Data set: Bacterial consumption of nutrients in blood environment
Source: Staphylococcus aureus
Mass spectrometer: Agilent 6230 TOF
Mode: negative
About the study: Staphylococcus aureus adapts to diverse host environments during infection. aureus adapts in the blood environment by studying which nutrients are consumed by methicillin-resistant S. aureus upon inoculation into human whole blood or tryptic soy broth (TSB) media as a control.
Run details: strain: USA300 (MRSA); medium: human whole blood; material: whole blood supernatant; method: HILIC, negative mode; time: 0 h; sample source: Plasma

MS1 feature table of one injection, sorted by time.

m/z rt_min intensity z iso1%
243.058 5.15 1.9e4 - -
190.069 5.15 1.4e4 - -
283.078 5.15 1.2e4 - -
262.054 5.15 1.1e4 - -
130.956 5.15 7.7e3 - -
371.914 5.15 7.5e3 - -
330.117 5.17 3.5e4 - -
204.004 5.17 2.4e4 - -
407.151 5.17 2.1e4 - -
812.266 5.17 2.0e4 1 48
236.014 5.17 1.9e4 - -
215.029 5.17 1.7e4 - -
180.064 5.17 1.7e4 - -
279.991 5.17 1.7e4 - -
1049.721 5.17 1.5e4 1 62
219.961 5.17 1.3e4 - -
834.247 5.17 1.1e4 - -
304.020 5.17 1.1e4 - -
206.001 5.17 9.7e3 - -
1025.262 5.17 7.9e3 - -
277.149 5.17 7.9e3 - -
237.086 5.19 3.8e4 - -
512.270 5.19 2.7e4 - -
320.009 5.19 2.0e4 - -
455.241 5.19 1.3e4 - -
310.099 5.19 1.3e4 - -
282.019 5.19 1.3e4 - -
111.868 5.19 1.0e4 - -
204.972 5.19 9.6e3 - -
506.331 5.19 8.4e3 - -
128.034 5.20 4.1e4 - -
528.079 5.20 4.0e4 1 25
322.006 5.20 3.7e4 - -
484.119 5.20 3.2e4 - -
122.969 5.20 2.7e4 - -
184.019 5.20 2.5e4 - -
486.254 5.20 2.3e4 - -
697.115 5.20 2.1e4 - -
244.022 5.20 1.9e4 - -
448.226 5.20 1.8e4 - -
194.048 5.20 1.5e4 - -
522.072 5.20 1.5e4 - -
719.096 5.20 1.4e4 - -
513.264 5.20 1.2e4 - -
544.054 5.20 1.1e4 - -
319.114 5.20 1.1e4 - -
385.171 5.20 9.1e3 - -
903.606 5.20 7.6e3 - -
636.324 5.22 2.3e4 1 43
230.012 5.22 2.2e4 - -
408.176 5.22 2.1e4 - -
130.086 5.22 1.4e4 - -
176.087 5.22 1.3e4 - -
298.155 5.22 1.1e4 - -
286.964 5.22 8.9e3 - -
545.280 5.24 4.0e4 - -
266.111 5.24 3.7e4 - -
279.138 5.24 3.4e4 - -
477.255 5.24 3.3e4 - -
505.234 5.24 2.0e4 - -
571.304 5.24 1.9e4 - -
165.019 5.24 1.4e4 - -
388.170 5.25 3.4e4 - -
314.102 5.25 3.1e4 - -
264.120 5.25 3.1e4 - -
379.174 5.25 2.9e4 - -
284.087 5.25 1.7e4 - -
478.239 5.25 1.4e4 - -
566.278 5.25 1.3e4 - -
554.259 5.25 1.2e4 - -
543.271 5.25 1.1e4 - -
541.260 5.25 9.6e3 - -
602.285 5.27 3.2e4 - -
208.972 5.27 3.0e4 - -
225.079 5.27 2.9e4 - -
197.042 5.27 2.7e4 - -
412.177 5.27 2.5e4 - -
257.070 5.27 2.0e4 - -
372.209 5.27 1.9e4 - -
438.208 5.27 1.7e4 - -
510.251 5.27 1.6e4 - -
236.087 5.27 1.5e4 - -
138.859 5.27 1.3e4 - -
756.407 5.27 1.3e4 1 73
629.367 5.27 1.1e4 - -
238.091 5.27 1.1e4 - -
548.319 5.29 3.4e4 - -
342.161 5.29 3.1e4 - -
278.125 5.29 3.1e4 - -
243.169 5.29 2.8e4 - -
303.088 5.29 2.8e4 - -
402.161 5.29 2.4e4 - -
338.151 5.29 2.1e4 - -
493.260 5.29 1.9e4 - -
273.073 5.29 1.9e4 - -
511.244 5.29 1.8e4 - -
416.172 5.29 1.4e4 - -
154.027 5.29 1.3e4 - -
111.857 5.29 1.1e4 - -
221.090 5.30 4.1e4 - -
302.166 5.30 3.4e4 - -
361.205 5.30 3.3e4 - -
349.094 5.30 2.7e4 - -
669.398 5.30 1.2e4 - -
501.230 5.30 1.2e4 - -
159.074 5.32 3.9e4 - -
327.203 5.32 3.8e4 - -
471.256 5.32 3.7e4 - -
72.009 5.32 3.5e4 - -
482.295 5.32 3.0e4 - -
308.145 5.32 2.8e4 - -
887.468 5.32 2.6e4 1 50
175.070 5.32 2.6e4 - -
304.148 5.32 2.4e4 - -
202.018 5.32 2.4e4 - -
170.024 5.32 2.3e4 - -
313.120 5.32 2.3e4 - -
205.083 5.32 2.0e4 - -
272.088 5.32 1.9e4 - -
788.403 5.32 1.1e4 - -
367.112 5.34 3.7e4 - -
337.100 5.34 3.3e4 - -
269.111 5.34 3.2e4 - -
241.079 5.34 2.9e4 - -
116.071 5.34 2.4e4 - -
197.963 5.34 2.4e4 - -
204.967 5.34 2.2e4 - -
281.111 5.34 2.1e4 - -
339.083 5.34 2.1e4 - -
206.959 5.34 1.7e4 - -
220.958 5.34 1.1e4 - -
240.086 5.34 1.1e4 - -
65.999 5.34 1.1e4 - -
307.997 5.34 1.1e4 - -
155.056 5.35 2.2e4 - -
296.087 5.35 2.0e4 - -
231.944 5.35 1.8e4 - -
184.060 5.35 1.5e4 - -
252.045 5.35 1.3e4 - -
177.065 5.35 1.1e4 - -
160.953 5.35 1.0e4 - -
511.959 5.35 7.1e3 - -
129.975 5.37 3.4e4 - -
136.984 5.37 1.4e4 - -
126.988 5.37 1.2e4 - -
120.038 5.37 1.2e4 - -
145.975 5.37 1.1e4 - -
154.976 5.37 1.1e4 - -
579.945 5.37 8.4e3 - -
574.322 5.39 2.7e4 - -
218.941 5.39 1.7e4 - -
145.922 5.39 1.5e4 - -
507.338 5.39 9.6e3 - -
647.930 5.39 7.9e3 - -
715.916 5.39 7.6e3 - -
142.927 5.39 6.6e3 - -
115.919 5.40 1.5e4 - -
578.868 5.40 1.3e4 - -
672.860 5.40 1.2e4 - -
510.880 5.40 9.2e3 - -
740.849 5.40 8.5e3 - -
808.837 5.40 8.0e3 - -
468.896 5.40 7.4e3 - -
170.946 5.40 6.8e3 - -
876.826 5.40 6.6e3 - -
105.959 5.40 6.3e3 - -
57.976 5.42 1.0e4 - -
84.008 5.42 8.8e3 - -
700.480 5.44 3.7e4 - -
745.482 5.44 3.1e4 1 58
453.925 5.44 1.4e4 1 41
116.926 5.45 7.9e3 - -
847.848 5.45 6.6e3 - -
521.912 5.47 1.7e4 - -
181.976 5.49 1.5e4 - -
711.219 5.49 7.4e3 - -
827.358 5.50 9.4e3 - -
963.332 5.50 8.8e3 2 69
949.830 5.50 7.1e3 - -
651.873 5.50 7.1e3 - -
1098.802 5.52 2.1e4 - -
1119.782 5.52 6.9e3 - -
821.843 5.52 6.8e3 - -
962.827 5.54 2.3e4 1 27
793.363 5.54 9.8e3 - -
657.388 5.54 9.4e3 - -
1025.805 5.54 7.6e3 - -
1059.797 5.54 7.1e3 1 73
1051.810 5.54 7.0e3 - -
1035.792 5.54 6.2e3 - -
1166.791 5.55 1.6e4 - -
997.324 5.55 9.2e3 2 117
758.865 5.57 3.1e4 - -
915.836 5.57 7.5e3 - -
590.901 5.57 7.5e3 - -
1065.310 5.59 1.0e4 - -
1167.294 5.59 7.5e3 - -
813.854 5.59 7.1e3 - -
1161.790 5.59 6.8e3 - -
690.877 5.60 3.6e4 - -
622.890 5.60 2.7e4 - -
894.840 5.60 2.6e4 1 20
691.382 5.60 1.0e4 - -
623.407 5.60 7.4e3 - -
1187.787 5.60 7.0e3 - -
1093.795 5.60 6.6e3 - -
1064.808 5.62 3.7e4 - -
1030.815 5.62 2.1e4 - -
861.350 5.62 9.6e3 2 124
929.337 5.62 9.3e3 - -
658.889 5.62 7.2e3 - -
1017.818 5.62 6.9e3 - -
725.375 5.64 1.0e4 - -
895.344 5.64 9.9e3 - -
1132.795 5.65 3.2e4 1 28
793.863 5.65 1.6e4 - -
1099.306 5.65 8.2e3 - -
522.914 5.65 7.4e3 - -
929.840 5.67 1.0e4 - -
685.868 5.67 7.3e3 - -
826.852 5.69 2.9e4 - -
1031.319 5.69 9.2e3 - -
248.038 5.69 6.8e3 - -
759.370 5.70 9.9e3 - -
554.904 5.70 6.9e3 - -
250.964 5.72 7.1e3 - -
111.856 5.79 7.3e3 - -
729.935 5.79 6.6e3 - -
1038.001 5.79 6.5e3 - -
1065.809 5.82 8.4e3 - -
661.948 5.82 7.5e3 - -
632.318 5.82 6.6e3 - -
564.330 5.82 6.4e3 - -
118.049 5.84 8.2e3 - -
1085.805 5.84 6.7e3 - -
303.000 5.85 6.6e3 - -
948.253 5.85 6.4e3 1 42
1084.224 5.87 6.4e3 - -
608.316 5.89 1.4e4 1 27
540.329 5.89 1.2e4 1 35
744.292 5.89 9.2e3 - -
1021.631 5.89 9.2e3 - -
676.304 5.90 1.0e4 1 35
812.279 5.90 7.5e3 1 38
1016.237 5.90 6.4e3 - -
725.875 5.92 1.7e4 - -
218.951 5.95 1.7e4 - -
1133.298 6.00 8.2e3 - -
154.973 6.05 1.3e4 - -
340.235 6.07 6.4e3 - -
623.416 6.09 6.4e3 - -
808.855 6.10 6.6e3 - -
306.918 6.12 6.3e3 - -
172.020 6.19 1.4e4 - -
177.064 6.19 7.0e3 - -
715.916 6.20 7.6e3 - -
892.920 6.22 9.8e3 - -
240.008 6.22 8.3e3 - -
647.931 6.22 8.0e3 - -
104.033 6.22 7.9e3 - -
579.944 6.22 7.6e3 - -
564.332 6.24 7.7e3 - -
842.888 6.24 6.7e3 - -
632.317 6.24 6.2e3 - -
417.010 6.25 1.0e4 - -
339.230 6.27 2.0e4 - -
688.959 6.27 1.6e4 - -
145.058 6.27 1.1e4 - -
960.908 6.27 8.9e3 - -
1012.842 6.27 7.2e3 - -
783.905 6.27 7.1e3 - -
726.877 6.27 6.3e3 - -
460.328 6.29 4.1e4 1 30
213.047 6.29 1.5e4 - -
620.972 6.29 1.5e4 - -
756.946 6.29 1.4e4 1 25
404.266 6.29 7.8e3 - -
1114.829 6.29 6.5e3 - -
126.988 6.29 6.4e3 - -
484.998 6.30 1.2e4 - -
281.035 6.30 1.1e4 - -
744.292 6.30 9.2e3 1 39
880.266 6.30 7.2e3 1 48
774.898 6.30 7.0e3 - -
948.254 6.30 6.2e3 - -
540.329 6.32 1.6e4 1 33
552.985 6.32 1.3e4 - -
608.316 6.32 1.2e4 1 31
676.304 6.32 1.0e4 1 40
240.085 6.32 7.8e3 - -
978.857 6.32 6.7e3 1 50
1084.228 6.32 6.2e3 - -
301.067 6.34 1.1e4 - -
812.280 6.34 7.1e3 - -
1028.894 6.34 6.7e3 - -
210.966 6.34 6.5e3 - -
824.934 6.35 1.3e4 - -
198.013 6.35 8.4e3 - -
623.412 6.35 6.4e3 - -
136.985 6.37 1.1e4 - -
1080.832 6.37 6.6e3 - -
740.882 6.39 8.2e3 - -
808.870 6.40 9.7e3 1 33
349.024 6.40 8.4e3 - -
910.874 6.40 7.0e3 - -
198.011 6.42 7.7e3 - -
442.893 6.44 9.4e3 - -
713.471 6.45 3.7e4 1 43
740.491 6.45 1.2e4 1 44
827.355 6.45 8.5e3 - -
374.905 6.45 7.5e3 - -
1065.918 6.47 2.4e4 - -
1046.846 6.47 6.4e3 - -
701.484 6.49 1.2e4 - -
957.817 6.49 6.9e3 1 59
745.868 6.49 6.8e3 - -
779.860 6.52 6.7e3 - -
940.630 6.54 1.0e4 - -
1148.819 6.54 8.0e3 1 58
889.829 6.54 7.4e3 1 53
983.823 6.54 7.1e3 - -
991.810 6.54 6.6e3 - -
1080.813 6.54 6.6e3 - -
944.834 6.55 7.3e3 1 55
651.871 6.55 6.8e3 - -
104.952 6.55 6.3e3 - -
753.856 6.57 8.4e3 1 49
306.917 6.57 6.8e3 - -
1174.780 6.59 1.0e4 - -
1066.916 6.59 8.4e3 1 47
711.872 6.59 6.5e3 - -
719.860 6.60 7.2e3 - -
855.834 6.60 6.6e3 - -
1127.785 6.60 6.4e3 - -
1038.000 6.62 7.3e3 - -
970.816 6.65 1.3e4 - -
923.821 6.65 7.0e3 - -
834.843 6.69 1.7e4 - -
936.820 6.69 1.1e4 - -
1004.807 6.69 1.1e4 1 33
1140.781 6.69 8.9e3 1 40
766.855 6.70 2.0e4 - -
902.830 6.70 1.4e4 1 31
1038.800 6.70 1.2e4 - -
1106.792 6.70 1.1e4 1 36
1072.796 6.70 9.0e3 1 45
787.847 6.70 7.3e3 - -
698.868 6.72 2.1e4 1 22
800.844 6.72 1.3e4 1 28
213.047 6.72 6.2e3 - -
774.849 6.74 7.7e3 - -
673.871 6.74 7.5e3 - -
945.818 6.74 6.2e3 1 60
1012.795 6.75 1.7e4 - -
630.882 6.75 1.6e4 1 27
732.856 6.75 1.5e4 - -
664.869 6.75 1.5e4 1 26
868.831 6.75 1.2e4 1 31
1046.789 6.75 1.0e4 1 47
1182.762 6.77 7.7e3 1 62
1080.784 6.79 1.5e4 - -
910.814 6.79 9.7e3 1 36
876.820 6.80 2.5e4 - -
1148.771 6.80 1.3e4 - -
978.801 6.80 1.0e4 - -
1190.753 6.80 7.0e3 - -
808.832 6.82 3.8e4 1 23
944.807 6.82 2.1e4 - -
842.824 6.84 1.0e4 - -
1114.775 6.85 9.5e3 - -
1054.779 6.85 8.1e3 1 56
596.881 6.87 7.8e3 - -
606.872 6.87 7.4e3 - -
706.850 6.89 1.2e4 - -
1021.641 6.89 1.1e4 - -
986.790 6.89 9.4e3 - -
1088.768 6.89 8.4e3 - -
1122.765 6.89 7.9e3 - -
1156.756 6.89 7.2e3 1 60
782.831 6.90 1.3e4 - -
218.941 6.90 1.3e4 - -
774.836 6.90 1.2e4 1 45
537.889 6.90 7.7e3 - -
714.843 6.92 1.4e4 - -
250.964 6.92 6.8e3 - -
740.491 6.92 6.7e3 1 55
713.472 6.94 2.2e4 1 45
1164.745 6.94 9.1e3 - -
792.491 6.95 2.9e4 - -
638.861 6.95 8.8e3 - -
1020.780 6.95 7.1e3 - -
850.819 6.99 1.3e4 - -
816.819 6.99 1.0e4 - -
1028.770 7.00 1.3e4 - -
918.805 7.00 1.0e4 - -
884.806 7.00 8.6e3 - -
1022.765 7.00 6.6e3 - -
893.802 7.00 6.5e3 - -
952.793 7.02 8.0e3 - -
826.837 7.02 6.6e3 - -
